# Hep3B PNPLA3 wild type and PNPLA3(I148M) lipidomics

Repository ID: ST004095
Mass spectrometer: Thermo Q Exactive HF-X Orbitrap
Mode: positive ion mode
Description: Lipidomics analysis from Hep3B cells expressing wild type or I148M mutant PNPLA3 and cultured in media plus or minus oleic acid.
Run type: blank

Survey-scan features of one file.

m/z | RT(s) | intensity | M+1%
567.4915 | 665 | 5.1e5 | -
549.4809 | 665 | 4.5e5 | -
577.1263 | 665 | 3.7e5 | -
614.6129 | 665 | 3.1e5 | -
774.7079 | 665 | 3.1e5 | -
717.6688 | 665 | 2.5e5 | -
579.1244 | 665 | 1.9e5 | -
206.1022 | 665 | 1.9e5 | -
592.5494 | 665 | 1.6e5 | -
660.4878 | 665 | 1.4e5 | -
984.2352 | 666 | 1.9e5 | -
1048.2012 | 667 | 4.2e5 | -
779.2080 | 667 | 2.6e5 | 75
795.1826 | 667 | 2.2e5 | 70
341.2667 | 667 | 1.7e5 | -
606.5669 | 670 | 1.6e5 | -
732.5483 | 675 | 7.7e5 | -
550.4838 | 675 | 2.0e5 | -
747.6760 | 676 | 3.7e5 | -
509.5043 | 677 | 7.8e5 | 32
531.4873 | 677 | 3.1e5 | 41
699.6395 | 681 | 4.1e5 | -
747.6661 | 682 | 3.8e5 | -
759.5226 | 682 | 3.1e5 | -
608.3940 | 683 | 3.4e5 | -
664.6090 | 683 | 1.6e5 | -
747.5243 | 684 | 1.4e5 | -
766.5455 | 685 | 1.7e5 | -
745.5036 | 685 | 1.4e5 | -
607.3909 | 686 | 6.4e5 | -
694.4957 | 686 | 5.4e5 | -
667.4475 | 686 | 2.2e5 | 45
762.5585 | 687 | 6.2e5 | 57
214.1877 | 687 | 1.7e5 | -
1369.9378 | 687 | 1.5e5 | -
551.3282 | 687 | 1.4e5 | -
792.6049 | 688 | 7.3e5 | 57
721.5068 | 688 | 5.5e5 | -
1342.9263 | 688 | 4.3e5 | 84
695.4992 | 688 | 3.0e5 | -
908.2385 | 689 | 4.5e5 | 91
1344.9335 | 690 | 1.9e5 | -
350.2663 | 690 | 1.6e5 | -
703.4132 | 691 | 2.3e5 | -
750.5217 | 691 | 1.8e5 | -
1370.9485 | 691 | 1.4e5 | 80
758.5692 | 692 | 3.3e5 | -
738.5499 | 692 | 2.6e5 | -
764.5349 | 692 | 1.6e5 | -
778.5517 | 693 | 1.5e5 | -
760.5282 | 694 | 1.5e5 | -
548.5244 | 695 | 1.5e5 | -
747.6765 | 696 | 4.0e5 | -
999.8687 | 697 | 1.6e5 | -
699.6392 | 700 | 3.0e5 | -
953.2768 | 702 | 2.6e5 | 74
735.6373 | 702 | 1.6e5 | -
713.6553 | 704 | 4.8e5 | 63
830.7703 | 704 | 1.8e5 | 56
812.5434 | 704 | 1.7e5 | -
551.2402 | 704 | 1.6e5 | -
605.5430 | 704 | 1.5e5 | -
694.4959 | 705 | 5.3e5 | -
747.6654 | 705 | 4.1e5 | -
793.6083 | 705 | 3.9e5 | -
1342.9277 | 705 | 2.5e5 | 108
757.6927 | 705 | 1.7e5 | -
562.5402 | 705 | 1.6e5 | -
762.5578 | 706 | 5.3e5 | -
738.5128 | 706 | 3.8e5 | -
988.2340 | 707 | 3.0e5 | -
759.5223 | 707 | 3.0e5 | -
835.6173 | 707 | 1.6e5 | -
1013.2507 | 708 | 2.1e5 | -
794.6117 | 708 | 1.4e5 | -
716.6305 | 711 | 1.8e5 | -
425.2871 | 711 | 1.5e5 | -
475.4623 | 712 | 2.4e5 | -
999.8693 | 712 | 1.7e5 | -
989.2354 | 712 | 1.5e5 | -
512.3007 | 712 | 1.4e5 | -
893.2983 | 712 | 5.6e5 | 70
748.6821 | 712 | 2.1e5 | -
640.5861 | 712 | 1.8e5 | -
892.2976 | 713 | 5.1e5 | -
1011.2464 | 713 | 1.8e5 | -
251.2003 | 713 | 1.8e5 | -
395.3558 | 713 | 1.6e5 | -
355.2821 | 713 | 1.5e5 | -
604.3842 | 713 | 1.5e5 | -
214.1900 | 714 | 4.0e5 | -
969.2082 | 714 | 2.0e5 | -
680.5766 | 714 | 1.9e5 | -
269.2473 | 714 | 1.8e5 | -
202.1436 | 714 | 1.7e5 | -
283.2257 | 714 | 1.6e5 | -
686.5924 | 714 | 1.6e5 | -
452.3214 | 714 | 1.6e5 | -
534.5437 | 714 | 1.4e5 | -
1012.2516 | 715 | 2.1e5 | -
297.2417 | 715 | 2.0e5 | -
287.0804 | 715 | 1.5e5 | -
1134.2588 | 715 | 1.4e5 | -
451.4507 | 716 | 1.7e5 | -
967.2095 | 716 | 1.6e5 | -
406.3290 | 717 | 1.8e5 | -
262.2376 | 718 | 1.8e5 | -
307.2241 | 718 | 1.6e5 | -
935.2498 | 719 | 4.5e5 | 94
747.6756 | 719 | 3.4e5 | -
1047.2007 | 719 | 2.9e5 | 56
241.2158 | 719 | 1.5e5 | -
680.6386 | 719 | 1.4e5 | -
256.2633 | 720 | 2.3e5 | -
322.2947 | 720 | 2.3e5 | -
550.5386 | 720 | 2.1e5 | -
777.5761 | 720 | 2.0e5 | -
385.3295 | 720 | 1.5e5 | -
443.3343 | 720 | 1.5e5 | -
291.2526 | 721 | 1.7e5 | -
384.3470 | 721 | 1.6e5 | -
1194.2201 | 722 | 2.8e5 | -
1079.2548 | 723 | 7.4e5 | 101
1086.3227 | 723 | 3.6e5 | -
1075.4420 | 723 | 3.5e5 | -
445.1197 | 723 | 3.5e5 | -
503.4934 | 723 | 3.1e5 | -
1130.3686 | 723 | 2.6e5 | -
1128.3731 | 723 | 2.0e5 | 109
268.0717 | 723 | 2.0e5 | -
268.3220 | 723 | 2.0e5 | -
384.2953 | 723 | 1.9e5 | -
273.1846 | 723 | 1.8e5 | -
605.5979 | 723 | 1.7e5 | -
504.4974 | 723 | 1.7e5 | -
268.8287 | 723 | 1.5e5 | -
304.1753 | 723 | 1.4e5 | -
477.4785 | 723 | 5.9e5 | -
1113.3347 | 723 | 5.6e5 | -
1087.3234 | 723 | 4.4e5 | 90
1075.1696 | 723 | 3.9e5 | -
1083.6589 | 723 | 3.8e5 | 101
1196.2196 | 723 | 3.0e5 | -
596.5256 | 723 | 2.8e5 | -
620.5812 | 723 | 2.4e5 | -
1137.2514 | 723 | 2.3e5 | -
268.3295 | 723 | 1.9e5 | -
268.0793 | 723 | 1.8e5 | -
623.4992 | 723 | 1.8e5 | -
720.6519 | 723 | 1.6e5 | -
562.5400 | 723 | 1.5e5 | -
214.1880 | 724 | 5.6e5 | -
1064.0859 | 724 | 4.3e5 | -
1082.6400 | 724 | 4.1e5 | -
1062.1187 | 724 | 3.8e5 | -
1063.1000 | 724 | 3.7e5 | -
1065.0716 | 724 | 2.7e5 | -
578.5151 | 724 | 2.5e5 | -
302.7932 | 724 | 1.9e5 | -
286.2374 | 724 | 1.8e5 | -
255.1951 | 724 | 1.6e5 | -
205.0746 | 725 | 1.9e5 | -
761.6956 | 726 | 2.2e5 | -
805.6072 | 727 | 1.5e5 | -
406.3285 | 727 | 1.5e5 | -
1195.2208 | 728 | 2.4e5 | -
1134.2548 | 729 | 3.6e5 | 78
721.5854 | 729 | 3.0e5 | -
364.3418 | 729 | 2.3e5 | -
384.3469 | 729 | 1.8e5 | -
564.5361 | 730 | 2.5e5 | -
295.2265 | 730 | 2.2e5 | -
285.1307 | 730 | 2.2e5 | -
591.5647 | 730 | 1.9e5 | -
251.2004 | 730 | 1.8e5 | -
314.2685 | 730 | 1.8e5 | -
512.3004 | 730 | 1.5e5 | -
281.0540 | 731 | 3.2e5 | -
343.1723 | 731 | 3.1e5 | -
431.0859 | 731 | 2.4e5 | -
228.0734 | 731 | 2.4e5 | -
747.6651 | 732 | 5.8e5 | -
577.5117 | 732 | 4.8e5 | -
341.1086 | 732 | 4.3e5 | -
577.5672 | 732 | 4.0e5 | -
359.0279 | 732 | 3.6e5 | -
453.3972 | 732 | 3.1e5 | -
201.1096 | 732 | 2.7e5 | -
645.6294 | 732 | 2.3e5 | -
227.2002 | 732 | 1.7e5 | -
680.9751 | 732 | 7.5e5 | -
691.4873 | 732 | 6.9e5 | -
758.7126 | 732 | 6.8e5 | -
740.2296 | 732 | 6.7e5 | 69
401.0750 | 732 | 6.3e5 | -
355.0705 | 732 | 5.2e5 | -
760.6941 | 732 | 4.5e5 | -
692.4993 | 732 | 3.9e5 | -
513.4192 | 732 | 3.8e5 | -
443.1827 | 732 | 2.9e5 | -
